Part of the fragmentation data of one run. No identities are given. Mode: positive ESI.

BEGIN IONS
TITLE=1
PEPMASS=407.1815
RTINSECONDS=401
84.9598 10
106.0775 10
119.0894 12
131.9817 12
149.1353 10
234.0519 10
250.0033 11
325.2316 11
345.1799 10
407.1823 100
END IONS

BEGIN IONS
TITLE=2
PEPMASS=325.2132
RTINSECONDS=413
61.9598 13
107.0892 9
119.0462 7
119.0894 7
139.0791 8
161.1332 8
174.0932 7
223.0720 8
287.1330 8
325.2122 100
END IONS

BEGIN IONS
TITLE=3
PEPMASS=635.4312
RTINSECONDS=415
89.0646 4
158.0921 4
174.0169 3
179.9776 4
245.0839 3
343.2290 3
365.1336 16
441.1077 3
494.1857 4
635.4319 100
END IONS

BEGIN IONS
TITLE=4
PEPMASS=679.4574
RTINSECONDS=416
130.0508 6
199.1058 5
267.1103 6
269.0598 7
289.2149 6
337.1140 6
365.1339 12
371.1664 9
527.8184 6
679.4583 100
END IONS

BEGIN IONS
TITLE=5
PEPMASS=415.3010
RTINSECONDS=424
102.9401 10
109.1021 10
168.0746 10
215.0875 10
245.2240 12
248.1212 12
301.1469 25
331.2747 10
340.1354 10
415.3000 100
END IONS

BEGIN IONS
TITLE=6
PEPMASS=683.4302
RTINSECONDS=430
152.0601 8
233.1238 7
253.1373 7
312.1352 7
313.2191 9
363.1039 8
367.1757 7
426.0428 7
543.0984 11
683.4334 100
END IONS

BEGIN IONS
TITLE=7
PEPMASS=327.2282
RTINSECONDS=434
95.0854 8
124.0866 7
135.1180 7
177.0511 7
197.1279 9
227.0608 7
244.0552 8
261.8994 8
325.2120 13
327.2272 100
END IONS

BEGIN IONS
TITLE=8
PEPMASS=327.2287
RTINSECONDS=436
104.1436 12
185.1288 13
186.0709 14
205.1239 13
226.8705 11
279.1695 13
281.1881 13
287.2006 11
325.2154 28
327.2272 100
END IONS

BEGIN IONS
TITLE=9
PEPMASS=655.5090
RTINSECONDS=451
321.2400 9
327.2285 22
339.2492 100
340.2521 8
341.2061 29
341.2566 11
343.2215 11
350.2625 12
350.3062 7
373.2257 7
END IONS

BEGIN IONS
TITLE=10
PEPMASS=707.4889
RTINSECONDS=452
82.9455 3
118.0505 4
137.0658 4
283.2589 5
285.1089 3
327.2328 4
328.2498 3
339.2514 4
347.1993 3
707.4888 100
END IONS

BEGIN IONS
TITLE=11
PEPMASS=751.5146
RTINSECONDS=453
89.0597 18
177.0880 11
201.1530 10
291.2314 11
302.1444 11
321.2378 14
323.3310 10
437.1930 26
549.3317 11
751.5161 100
END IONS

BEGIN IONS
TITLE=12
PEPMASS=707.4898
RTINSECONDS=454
89.0608 3
161.0954 3
165.0965 3
179.1216 3
184.9548 4
327.2238 3
328.2329 3
339.2452 6
370.8028 3
707.4872 100
END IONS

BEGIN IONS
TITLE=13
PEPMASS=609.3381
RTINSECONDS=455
129.1073 2
291.2263 3
293.2093 5
327.2276 17
328.2291 7
329.2341 4
339.2522 4
340.2427 2
601.5408 3
609.3373 100
END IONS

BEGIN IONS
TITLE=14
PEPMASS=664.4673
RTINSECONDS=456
304.2577 18
327.2289 22
339.2481 41
347.2523 16
349.2324 87
350.2444 24
350.2686 15
351.2495 30
622.0228 35
664.4660 100
END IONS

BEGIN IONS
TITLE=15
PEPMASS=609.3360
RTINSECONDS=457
293.2069 12
294.2138 9
301.1396 8
327.2283 20
328.2239 9
329.2338 7
339.2507 12
349.2431 10
607.3240 10
609.3360 100
END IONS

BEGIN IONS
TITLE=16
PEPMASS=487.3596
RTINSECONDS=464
109.0980 5
173.0091 5
218.9293 6
229.1425 5
249.0426 5
298.0606 7
343.2292 5
349.2766 5
403.8198 5
487.3585 100
END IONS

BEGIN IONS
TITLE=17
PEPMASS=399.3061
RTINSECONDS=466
115.9614 13
125.0228 8
175.1440 11
189.0138 7
228.9141 10
240.2291 8
267.2406 8
294.8472 9
316.9226 8
399.3072 100
END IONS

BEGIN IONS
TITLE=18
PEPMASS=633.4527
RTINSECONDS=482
87.0446 12
273.0819 9
301.1367 13
305.2439 32
306.2478 10
307.2224 20
327.2281 17
351.2459 39
352.2463 11
633.4538 100
END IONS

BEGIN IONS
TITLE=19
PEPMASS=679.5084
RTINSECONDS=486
305.2434 14
306.2435 2
349.2621 4
350.2692 3
351.2491 100
352.2515 27
353.2628 9
END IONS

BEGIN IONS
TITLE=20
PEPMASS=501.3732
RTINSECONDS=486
91.0528 3
197.1182 3
225.0565 3
249.1710 3
270.9705 3
443.2189 3
498.2816 10
498.3407 3
499.2813 7
501.3747 100
END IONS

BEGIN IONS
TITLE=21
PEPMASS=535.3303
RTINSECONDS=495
251.0449 33
307.1072 48
308.1098 16
363.1712 100
364.1737 32
419.2326 24
441.2101 21
475.3131 9
497.2769 94
498.2753 25
END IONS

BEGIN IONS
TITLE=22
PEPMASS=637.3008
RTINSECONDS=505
327.2216 21
328.2183 23
337.0206 26
351.2508 20
393.0846 89
424.7350 19
525.1802 27
581.2427 100
582.2372 22
637.3008 49
END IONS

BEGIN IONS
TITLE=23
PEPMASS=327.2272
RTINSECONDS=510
97.1002 14
98.0997 13
134.8271 12
139.0792 13
162.0657 13
223.1732 16
243.8844 12
290.7180 15
325.2125 21
327.2265 100
END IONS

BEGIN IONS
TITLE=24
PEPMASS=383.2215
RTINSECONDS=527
93.0707 18
95.0849 17
97.1013 27
107.0838 20
109.1014 23
114.0938 23
121.1023 23
214.2544 19
338.3390 31
383.2216 100
END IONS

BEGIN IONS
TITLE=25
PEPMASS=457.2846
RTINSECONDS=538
200.1958 21
289.0971 34
293.0648 16
319.2411 20
345.1597 100
401.2217 93
402.2267 57
404.2316 16
454.5178 16
457.2867 25
END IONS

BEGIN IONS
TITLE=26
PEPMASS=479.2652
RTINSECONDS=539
61.0309 10
109.1022 11
119.0852 9
144.0957 10
201.1701 10
247.8991 9
262.0861 10
284.8207 11
345.1323 10
479.2675 100
END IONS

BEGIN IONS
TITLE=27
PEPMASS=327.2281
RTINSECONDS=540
108.0851 9
121.0965 10
123.0834 11
165.8710 11
181.1343 9
214.1850 9
229.1487 9
282.2902 11
325.2117 15
327.2265 100
END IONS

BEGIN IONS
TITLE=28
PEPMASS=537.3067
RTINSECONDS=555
113.0613 4
211.1425 10
249.2241 4
256.2612 9
264.9669 4
284.2975 4
311.2896 8
316.1827 4
535.3173 8
537.3071 100
END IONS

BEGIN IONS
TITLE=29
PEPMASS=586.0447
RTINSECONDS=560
136.1198 9
393.9754 11
394.9569 9
401.8724 10
414.9960 10
558.0125 100
559.0112 25
560.0431 14
583.3553 13
586.0455 44
END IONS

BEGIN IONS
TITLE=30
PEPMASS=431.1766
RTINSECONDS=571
128.8701 3
229.1905 3
234.0092 3
277.9980 3
344.9914 4
391.2902 3
415.1411 13
416.1601 8
429.3184 5
431.1762 100
END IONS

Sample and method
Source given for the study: environmental samples
Mass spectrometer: maXis
Preparation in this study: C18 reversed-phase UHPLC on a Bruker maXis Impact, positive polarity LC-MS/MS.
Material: bacterial isolate
Setting: cave
Title: Cave Bacteria Metabolic Profiling
MassIVE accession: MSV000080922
